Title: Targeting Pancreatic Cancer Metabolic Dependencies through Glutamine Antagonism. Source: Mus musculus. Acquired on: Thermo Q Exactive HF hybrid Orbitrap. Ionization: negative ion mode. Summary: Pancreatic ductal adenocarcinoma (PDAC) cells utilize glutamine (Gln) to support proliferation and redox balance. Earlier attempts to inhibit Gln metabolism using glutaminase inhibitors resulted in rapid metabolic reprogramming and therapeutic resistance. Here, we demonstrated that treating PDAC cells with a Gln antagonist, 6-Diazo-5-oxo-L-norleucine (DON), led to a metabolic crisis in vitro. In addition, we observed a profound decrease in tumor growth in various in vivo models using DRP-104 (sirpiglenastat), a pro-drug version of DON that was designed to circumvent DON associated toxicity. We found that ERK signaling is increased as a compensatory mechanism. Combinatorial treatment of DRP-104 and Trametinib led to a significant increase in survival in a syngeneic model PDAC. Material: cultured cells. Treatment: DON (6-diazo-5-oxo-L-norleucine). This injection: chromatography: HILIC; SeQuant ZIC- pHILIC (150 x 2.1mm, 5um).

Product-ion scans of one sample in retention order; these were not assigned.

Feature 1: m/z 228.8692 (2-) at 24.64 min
188.939 / 1000 | 206.950 / 205 | 56.995 / 133 | 59.984 / 94 | 162.959 / 60 | 122.010 / 19 | 188.988 / 19 | 78.089 / 12 | 122.031 / 11 | 121.986 / 11

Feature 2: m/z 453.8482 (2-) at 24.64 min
453.851 / 1000 | 188.939 / 964 | 400.869 / 791 | 78.073 / 274 | 122.025 / 258 | 56.995 / 250 | 294.903 / 240 | 78.083 / 237 | 206.949 / 234 | 122.009 / 218

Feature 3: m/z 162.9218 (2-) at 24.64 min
122.967 / 1000 | 56.995 / 937 | 140.977 / 235 | 166.957 / 180 | 59.984 / 68 | 184.968 / 67 | 122.008 / 66 | 60.992 / 52 | 122.029 / 43 | 78.085 / 41

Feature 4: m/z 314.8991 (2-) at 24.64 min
188.939 / 1000 | 400.868 / 560 | 228.931 / 396 | 56.995 / 286 | 294.904 / 249 | 206.949 / 248 | 122.007 / 225 | 121.985 / 165 | 78.096 / 157 | 59.984 / 126

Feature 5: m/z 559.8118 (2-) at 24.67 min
188.939 / 1000 | 400.868 / 314 | 559.814 / 312 | 122.005 / 279 | 206.949 / 233 | 78.073 / 228 | 294.904 / 204 | 78.097 / 192 | 78.087 / 161 | 122.026 / 159

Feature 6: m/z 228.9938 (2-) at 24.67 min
188.939 / 1000 | 206.950 / 217 | 56.995 / 146 | 59.984 / 106 | 162.959 / 63 | 122.007 / 28 | 210.477 / 23 | 188.991 / 18 | 122.029 / 18 | 78.092 / 15

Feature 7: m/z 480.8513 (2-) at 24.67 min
400.868 / 1000 | 188.939 / 523 | 480.854 / 321 | 210.043 / 244 | 122.012 / 213 | 56.995 / 193 | 78.087 / 169 | 78.075 / 147 | 122.031 / 139 | 121.989 / 135

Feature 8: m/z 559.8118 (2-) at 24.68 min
188.939 / 1000 | 400.868 / 317 | 559.814 / 260 | 122.009 / 220 | 206.950 / 208 | 294.904 / 203 | 56.995 / 138 | 78.096 / 135 | 78.074 / 130 | 78.084 / 128

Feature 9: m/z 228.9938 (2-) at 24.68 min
188.939 / 1000 | 206.950 / 210 | 56.995 / 145 | 59.984 / 114 | 162.959 / 50 | 188.890 / 18 | 122.007 / 13 | 78.095 / 12 | 122.028 / 11

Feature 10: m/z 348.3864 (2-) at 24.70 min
188.939 / 1000 | 294.904 / 648 | 121.983 / 418 | 401.870 / 402 | 78.095 / 359 | 122.010 / 350 | 78.084 / 341 | 189.943 / 340 | 56.995 / 313 | 295.907 / 305

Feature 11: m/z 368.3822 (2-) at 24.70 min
188.939 / 1000 | 401.872 / 472 | 56.995 / 445 | 294.903 / 415 | 400.867 / 363 | 78.084 / 343 | 122.027 / 326 | 334.897 / 321 | 295.907 / 312 | 211.110 / 299

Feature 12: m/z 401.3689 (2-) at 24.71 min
188.939 / 1000 | 56.995 / 896 | 294.904 / 681 | 401.371 / 611 | 122.011 / 529 | 121.986 / 480 | 295.907 / 456 | 122.032 / 450 | 209.846 / 438 | 78.076 / 395

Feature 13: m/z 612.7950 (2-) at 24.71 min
188.939 / 1000 | 400.868 / 416 | 612.797 / 355 | 206.950 / 238 | 506.833 / 234 | 56.995 / 210 | 162.959 / 72 | 59.984 / 65 | 122.003 / 54 | 294.904 / 40

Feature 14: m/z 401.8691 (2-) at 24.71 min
401.872 / 1000 | 295.907 / 417 | 56.995 / 408 | 294.903 / 218 | 188.939 / 196 | 122.007 / 157 | 59.984 / 124 | 122.030 / 108 | 313.918 / 107 | 78.098 / 100

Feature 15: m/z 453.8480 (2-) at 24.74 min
188.939 / 1000 | 453.850 / 887 | 400.868 / 703 | 56.995 / 295 | 122.007 / 286 | 78.073 / 198 | 294.903 / 197 | 122.030 / 191 | 206.950 / 189 | 121.980 / 139

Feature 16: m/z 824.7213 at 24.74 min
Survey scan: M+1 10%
188.939 / 1000 | 206.950 / 220 | 294.904 / 118 | 824.723 / 66 | 162.959 / 62 | 122.028 / 54 | 56.995 / 50 | 78.086 / 49 | 59.984 / 47 | 122.013 / 47

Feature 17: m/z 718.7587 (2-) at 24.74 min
188.939 / 1000 | 122.008 / 245 | 206.950 / 237 | 718.761 / 197 | 78.085 / 182 | 121.986 / 149 | 78.074 / 148 | 294.905 / 130 | 122.034 / 115 | 78.099 / 94

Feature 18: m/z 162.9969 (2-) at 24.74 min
122.967 / 1000 | 56.995 / 921 | 140.977 / 234 | 166.957 / 188 | 78.095 / 89 | 78.073 / 74 | 121.980 / 70 | 122.010 / 63 | 60.992 / 62 | 78.082 / 57

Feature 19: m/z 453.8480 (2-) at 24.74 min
188.939 / 1000 | 453.851 / 786 | 400.868 / 677 | 56.995 / 266 | 294.904 / 226 | 206.950 / 219 | 78.085 / 196 | 122.002 / 148 | 210.648 / 144 | 78.095 / 143

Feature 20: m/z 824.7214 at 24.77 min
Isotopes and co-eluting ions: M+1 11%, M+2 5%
188.939 / 1000 | 206.949 / 211 | 122.011 / 88 | 294.904 / 80 | 824.726 / 77 | 209.968 / 77 | 78.086 / 74 | 162.959 / 72 | 121.986 / 61 | 78.097 / 59

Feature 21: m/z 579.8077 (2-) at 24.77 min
188.939 / 1000 | 579.809 / 354 | 206.949 / 275 | 122.007 / 270 | 400.868 / 252 | 294.904 / 196 | 56.995 / 190 | 78.084 / 184 | 78.072 / 174 | 121.981 / 160

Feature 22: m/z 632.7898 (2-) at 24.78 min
188.939 / 1000 | 122.007 / 315 | 294.903 / 222 | 121.985 / 207 | 78.083 / 205 | 56.995 / 180 | 206.950 / 175 | 78.071 / 168 | 78.098 / 128 | 488.040 / 117

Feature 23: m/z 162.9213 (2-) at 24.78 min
122.967 / 1000 | 56.995 / 905 | 140.977 / 240 | 166.957 / 162 | 59.984 / 56 | 184.967 / 55 | 122.004 / 55 | 60.992 / 54 | 122.028 / 51 | 121.984 / 47

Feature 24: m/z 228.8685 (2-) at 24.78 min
188.939 / 1000 | 206.950 / 219 | 56.995 / 151 | 59.984 / 106 | 162.959 / 58 | 122.006 / 20 | 188.893 / 19 | 78.095 / 13 | 78.073 / 12 | 78.083 / 12

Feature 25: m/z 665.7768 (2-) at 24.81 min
188.939 / 1000 | 78.098 / 241 | 56.995 / 236 | 122.013 / 229 | 206.950 / 222 | 294.906 / 216 | 665.782 / 201 | 122.029 / 198 | 78.073 / 174 | 78.084 / 157

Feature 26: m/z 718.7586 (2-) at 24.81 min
188.939 / 1000 | 206.950 / 231 | 210.207 / 198 | 718.757 / 170 | 294.903 / 144 | 122.004 / 142 | 122.030 / 119 | 78.087 / 106 | 56.995 / 103 | 488.031 / 97

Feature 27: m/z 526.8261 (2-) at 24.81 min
188.939 / 1000 | 526.830 / 622 | 209.969 / 550 | 122.012 / 521 | 400.866 / 513 | 78.087 / 456 | 121.982 / 313 | 78.092 / 292 | 78.099 / 286 | 122.020 / 277

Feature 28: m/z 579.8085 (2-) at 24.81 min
188.939 / 1000 | 56.995 / 281 | 400.870 / 259 | 206.950 / 216 | 579.810 / 211 | 122.019 / 178 | 78.091 / 177 | 122.005 / 168 | 121.989 / 162 | 78.076 / 154

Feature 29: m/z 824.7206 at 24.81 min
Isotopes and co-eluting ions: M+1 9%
188.939 / 1000 | 206.950 / 222 | 122.009 / 102 | 294.904 / 93 | 824.728 / 85 | 162.959 / 69 | 78.097 / 57 | 56.995 / 56 | 121.989 / 55 | 122.034 / 53

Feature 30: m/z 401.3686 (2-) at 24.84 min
188.939 / 1000 | 56.995 / 780 | 294.904 / 665 | 122.014 / 620 | 401.370 / 521 | 78.087 / 454 | 122.035 / 432 | 295.907 / 429 | 121.987 / 405 | 78.098 / 371

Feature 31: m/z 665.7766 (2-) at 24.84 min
188.939 / 1000 | 665.778 / 340 | 206.949 / 223 | 78.074 / 217 | 121.988 / 215 | 294.904 / 211 | 400.867 / 193 | 122.004 / 187 | 122.025 / 160 | 56.995 / 158

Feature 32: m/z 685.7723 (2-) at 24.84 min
188.939 / 1000 | 121.985 / 384 | 122.032 / 359 | 122.012 / 353 | 78.084 / 290 | 211.125 / 275 | 78.094 / 242 | 294.903 / 219 | 206.950 / 176 | 78.076 / 167

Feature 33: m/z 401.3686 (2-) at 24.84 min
188.939 / 1000 | 56.995 / 823 | 401.370 / 756 | 294.904 / 674 | 122.008 / 592 | 121.986 / 445 | 295.906 / 406 | 78.085 / 383 | 78.075 / 347 | 211.465 / 321

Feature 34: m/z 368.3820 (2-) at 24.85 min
188.939 / 1000 | 122.012 / 599 | 78.085 / 554 | 122.033 / 478 | 78.097 / 468 | 121.986 / 465 | 401.871 / 457 | 294.904 / 437 | 334.896 / 420 | 56.995 / 415

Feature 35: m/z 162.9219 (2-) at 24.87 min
122.967 / 1000 | 56.995 / 937 | 140.977 / 232 | 166.957 / 152 | 184.967 / 81 | 122.016 / 64 | 60.992 / 63 | 59.984 / 59 | 78.098 / 43 | 121.998 / 37

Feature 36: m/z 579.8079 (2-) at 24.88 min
188.939 / 1000 | 579.810 / 357 | 122.009 / 292 | 206.949 / 228 | 400.868 / 228 | 78.097 / 224 | 78.084 / 202 | 122.032 / 193 | 294.905 / 185 | 56.995 / 183

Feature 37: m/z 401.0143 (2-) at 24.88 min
294.904 / 1000 | 188.939 / 547 | 56.995 / 520 | 312.914 / 300 | 59.984 / 188 | 206.949 / 122 | 356.904 / 49 | 122.010 / 49 | 78.099 / 33 | 78.076 / 33

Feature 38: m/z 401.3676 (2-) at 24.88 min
188.939 / 1000 | 56.995 / 892 | 294.904 / 764 | 401.371 / 670 | 122.002 / 540 | 122.029 / 501 | 121.983 / 477 | 78.085 / 474 | 295.908 / 414 | 78.075 / 349

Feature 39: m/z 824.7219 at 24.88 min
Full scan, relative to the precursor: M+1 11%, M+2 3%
188.939 / 1000 | 206.950 / 166 | 122.010 / 119 | 824.722 / 93 | 294.904 / 85 | 122.031 / 81 | 162.959 / 73 | 78.084 / 67 | 121.985 / 67 | 56.995 / 62

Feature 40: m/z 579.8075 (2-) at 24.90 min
188.939 / 1000 | 579.810 / 536 | 122.030 / 260 | 122.005 / 260 | 78.096 / 258 | 121.987 / 241 | 78.074 / 237 | 78.084 / 203 | 400.868 / 195 | 294.903 / 194

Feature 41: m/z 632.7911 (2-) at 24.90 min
188.939 / 1000 | 122.010 / 516 | 122.032 / 334 | 78.074 / 317 | 210.223 / 303 | 78.088 / 294 | 78.100 / 237 | 206.950 / 227 | 294.905 / 210 | 488.057 / 209

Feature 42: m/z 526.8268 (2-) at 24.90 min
188.939 / 1000 | 122.013 / 506 | 121.987 / 472 | 122.032 / 424 | 400.868 / 397 | 78.094 / 384 | 78.084 / 375 | 526.830 / 368 | 78.072 / 266 | 211.843 / 253

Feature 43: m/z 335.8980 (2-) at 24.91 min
335.900 / 1000 | 295.907 / 919 | 56.995 / 406 | 313.918 / 294 | 122.009 / 276 | 189.943 / 219 | 78.096 / 183 | 122.034 / 175 | 78.075 / 169 | 121.991 / 156

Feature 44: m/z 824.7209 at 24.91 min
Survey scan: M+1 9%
188.939 / 1000 | 206.949 / 247 | 122.011 / 120 | 824.724 / 114 | 294.904 / 107 | 78.095 / 99 | 121.989 / 95 | 122.028 / 77 | 162.959 / 72 | 78.077 / 65

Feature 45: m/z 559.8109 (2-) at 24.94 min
188.939 / 1000 | 122.007 / 373 | 78.093 / 324 | 400.867 / 310 | 122.026 / 278 | 121.981 / 271 | 78.070 / 242 | 294.906 / 208 | 78.084 / 205 | 206.950 / 193

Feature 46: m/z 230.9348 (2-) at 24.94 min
190.943 / 1000 | 188.939 / 244 | 122.006 / 226 | 122.030 / 172 | 208.954 / 149 | 78.097 / 147 | 56.995 / 146 | 78.085 / 139 | 78.071 / 132 | 121.979 / 105

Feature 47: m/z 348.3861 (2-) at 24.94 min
188.939 / 1000 | 122.009 / 715 | 294.904 / 514 | 209.854 / 474 | 78.096 / 444 | 121.986 / 427 | 122.035 / 366 | 56.995 / 331 | 189.942 / 311 | 401.871 / 287

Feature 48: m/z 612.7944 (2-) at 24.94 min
188.939 / 1000 | 400.868 / 451 | 612.797 / 435 | 506.832 / 254 | 56.995 / 228 | 206.950 / 228 | 122.011 / 86 | 162.960 / 83 | 78.095 / 57 | 59.984 / 56

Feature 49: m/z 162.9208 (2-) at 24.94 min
122.967 / 1000 | 56.995 / 851 | 140.977 / 234 | 166.957 / 172 | 60.992 / 67 | 59.984 / 55 | 122.005 / 54 | 184.967 / 52 | 121.985 / 48 | 122.030 / 47

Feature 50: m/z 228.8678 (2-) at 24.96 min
188.939 / 1000 | 206.950 / 208 | 56.995 / 153 | 59.984 / 114 | 162.959 / 59 | 122.011 / 21 | 188.891 / 20 | 78.098 / 16 | 121.988 / 14 | 122.028 / 12

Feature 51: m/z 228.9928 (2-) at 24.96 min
188.939 / 1000 | 206.950 / 208 | 56.995 / 157 | 59.984 / 106 | 162.959 / 62 | 78.097 / 21 | 78.076 / 21 | 122.031 / 20 | 121.990 / 19 | 122.014 / 17

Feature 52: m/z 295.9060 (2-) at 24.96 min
188.939 / 1000 | 189.942 / 975 | 295.907 / 841 | 122.011 / 727 | 122.032 / 514 | 56.995 / 495 | 78.087 / 474 | 78.098 / 460 | 206.949 / 334 | 121.994 / 280

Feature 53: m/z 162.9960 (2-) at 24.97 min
122.967 / 1000 | 56.995 / 956 | 140.977 / 255 | 166.957 / 181 | 122.006 / 103 | 78.090 / 63 | 122.026 / 62 | 60.992 / 61 | 184.967 / 59 | 78.075 / 57

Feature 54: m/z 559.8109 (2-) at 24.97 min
188.939 / 1000 | 122.004 / 652 | 210.033 / 589 | 78.097 / 554 | 122.033 / 471 | 488.033 / 385 | 78.076 / 380 | 121.982 / 362 | 78.088 / 330 | 122.015 / 302

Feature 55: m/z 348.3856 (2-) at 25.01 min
122.011 / 1000 | 78.088 / 655 | 78.076 / 620 | 121.987 / 618 | 78.097 / 597 | 188.938 / 562 | 211.680 / 501 | 122.027 / 434 | 488.053 / 401 | 189.943 / 372

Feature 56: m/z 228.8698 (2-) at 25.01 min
188.939 / 1000 | 206.950 / 202 | 56.995 / 140 | 59.984 / 101 | 162.959 / 53 | 122.007 / 19 | 188.987 / 18 | 78.097 / 13 | 121.987 / 12 | 78.084 / 11

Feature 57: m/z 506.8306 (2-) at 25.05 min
400.868 / 1000 | 506.832 / 717 | 188.939 / 548 | 56.995 / 308 | 122.009 / 142 | 78.071 / 130 | 121.983 / 130 | 78.084 / 119 | 78.095 / 117 | 122.030 / 98

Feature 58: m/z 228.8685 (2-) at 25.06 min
188.939 / 1000 | 206.950 / 222 | 56.995 / 164 | 59.984 / 117 | 162.959 / 50 | 78.072 / 15 | 122.000 / 15 | 122.028 / 14 | 78.092 / 13 | 78.084 / 12

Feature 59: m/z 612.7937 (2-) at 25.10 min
188.939 / 1000 | 400.869 / 512 | 209.833 / 500 | 612.795 / 395 | 122.029 / 334 | 78.073 / 312 | 122.002 / 295 | 56.995 / 281 | 78.084 / 271 | 78.097 / 260

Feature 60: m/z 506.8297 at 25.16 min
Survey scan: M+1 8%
400.869 / 1000 | 506.831 / 749 | 122.010 / 635 | 188.939 / 582 | 78.086 / 414 | 78.092 / 380 | 56.995 / 372 | 122.030 / 298 | 488.058 / 294 | 78.102 / 267

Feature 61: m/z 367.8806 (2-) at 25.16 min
188.938 / 1000 | 122.020 / 911 | 78.091 / 894 | 211.453 / 863 | 400.867 / 833 | 122.031 / 826 | 78.097 / 803 | 121.989 / 734 | 122.002 / 726 | 78.075 / 717

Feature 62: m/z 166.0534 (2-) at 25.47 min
166.053 / 1000 | 79.956 / 590 | 122.010 / 340 | 78.073 / 178 | 78.088 / 167 | 122.035 / 164 | 121.992 / 163 | 78.095 / 160 | 78.093 / 132 | 122.020 / 106

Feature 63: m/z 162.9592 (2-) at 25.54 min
56.995 / 1000 | 122.966 / 970 | 122.009 / 853 | 78.097 / 546 | 166.957 / 538 | 121.988 / 522 | 78.089 / 380 | 140.978 / 328 | 78.083 / 320 | 122.019 / 317

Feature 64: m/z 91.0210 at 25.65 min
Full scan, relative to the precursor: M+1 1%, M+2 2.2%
74.990 / 1000 | 59.966 / 189 | 78.098 / 118 | 91.021 / 114 | 75.961 / 108 | 78.073 / 100 | 78.084 / 94 | 78.063 / 42 | 78.078 / 30 | 78.107 / 29

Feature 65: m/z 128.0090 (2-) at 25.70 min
122.008 / 1000 | 122.031 / 662 | 78.074 / 612 | 121.991 / 580 | 78.089 / 548 | 78.090 / 544 | 78.100 / 484 | 78.083 / 403 | 122.022 / 377 | 78.094 / 303

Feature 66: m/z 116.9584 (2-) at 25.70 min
78.075 / 1000 | 78.098 / 906 | 121.990 / 851 | 122.017 / 796 | 122.005 / 761 | 78.088 / 760 | 122.038 / 647 | 60.992 / 606 | 109.231 / 390 | 78.083 / 382

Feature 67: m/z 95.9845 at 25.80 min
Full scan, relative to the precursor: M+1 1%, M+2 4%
77.969 / 1000 | 78.100 / 860 | 78.078 / 779 | 78.085 / 750 | 78.090 / 498 | 78.072 / 438 | 78.065 / 369 | 78.095 / 352 | 78.110 / 290 | 84.005 / 172

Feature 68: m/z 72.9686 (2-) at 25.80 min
78.085 / 1000 | 78.095 / 841 | 78.072 / 624 | 78.077 / 465 | 78.111 / 312 | 78.064 / 283 | 78.050 / 240 | 78.105 / 236 | 66.499 / 179 | 50.554 / 177

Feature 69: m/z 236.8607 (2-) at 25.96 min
236.861 / 1000 | 72.969 / 427 | 59.984 / 306 | 122.010 / 269 | 78.076 / 181 | 78.099 / 169 | 122.030 / 157 | 121.985 / 154 | 78.089 / 139 | 78.063 / 84

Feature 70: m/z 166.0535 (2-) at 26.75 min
166.054 / 1000 | 79.956 / 594 | 122.005 / 223 | 78.096 / 161 | 122.030 / 148 | 121.984 / 145 | 78.072 / 143 | 78.082 / 127 | 78.108 / 67 | 78.088 / 66

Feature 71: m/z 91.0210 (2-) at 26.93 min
93.000 / 1000 | 74.990 / 754 | 59.966 / 152 | 91.021 / 91 | 78.071 / 60 | 78.088 / 57 | 78.095 / 55 | 75.961 / 51 | 78.082 / 35 | 78.077 / 31

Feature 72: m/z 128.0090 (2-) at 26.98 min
122.009 / 1000 | 122.030 / 808 | 78.074 / 641 | 121.990 / 516 | 128.009 / 481 | 78.088 / 455 | 78.094 / 425 | 78.100 / 324 | 78.083 / 307 | 122.054 / 295

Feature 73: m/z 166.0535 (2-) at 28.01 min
166.054 / 1000 | 79.956 / 612 | 121.986 / 149 | 78.074 / 141 | 78.095 / 137 | 122.013 / 115 | 78.083 / 114 | 122.025 / 113 | 122.002 / 105 | 78.107 / 65

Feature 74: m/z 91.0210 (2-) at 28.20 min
93.000 / 1000 | 74.990 / 659 | 59.966 / 126 | 91.021 / 86 | 78.087 / 85 | 78.096 / 69 | 78.074 / 65 | 75.961 / 58 | 78.069 / 34 | 78.102 / 26

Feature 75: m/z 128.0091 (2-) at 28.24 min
122.012 / 1000 | 121.985 / 1000 | 78.072 / 952 | 78.087 / 781 | 78.099 / 553 | 122.002 / 553 | 128.009 / 512 | 122.035 / 510 | 122.025 / 427 | 78.093 / 406

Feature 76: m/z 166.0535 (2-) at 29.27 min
166.054 / 1000 | 79.956 / 524 | 122.008 / 163 | 78.095 / 143 | 121.983 / 141 | 78.073 / 134 | 122.026 / 132 | 78.085 / 93 | 78.080 / 56 | 78.061 / 55

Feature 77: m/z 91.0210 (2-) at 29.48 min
93.000 / 1000 | 74.990 / 733 | 59.966 / 141 | 91.021 / 89 | 78.097 / 69 | 78.088 / 68 | 78.076 / 62 | 75.961 / 57 | 78.083 / 30 | 78.103 / 27

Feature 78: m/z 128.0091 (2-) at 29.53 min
122.007 / 1000 | 78.086 / 715 | 78.096 / 657 | 78.074 / 650 | 121.983 / 499 | 122.025 / 399 | 128.009 / 315 | 78.081 / 294 | 122.036 / 270 | 122.000 / 269
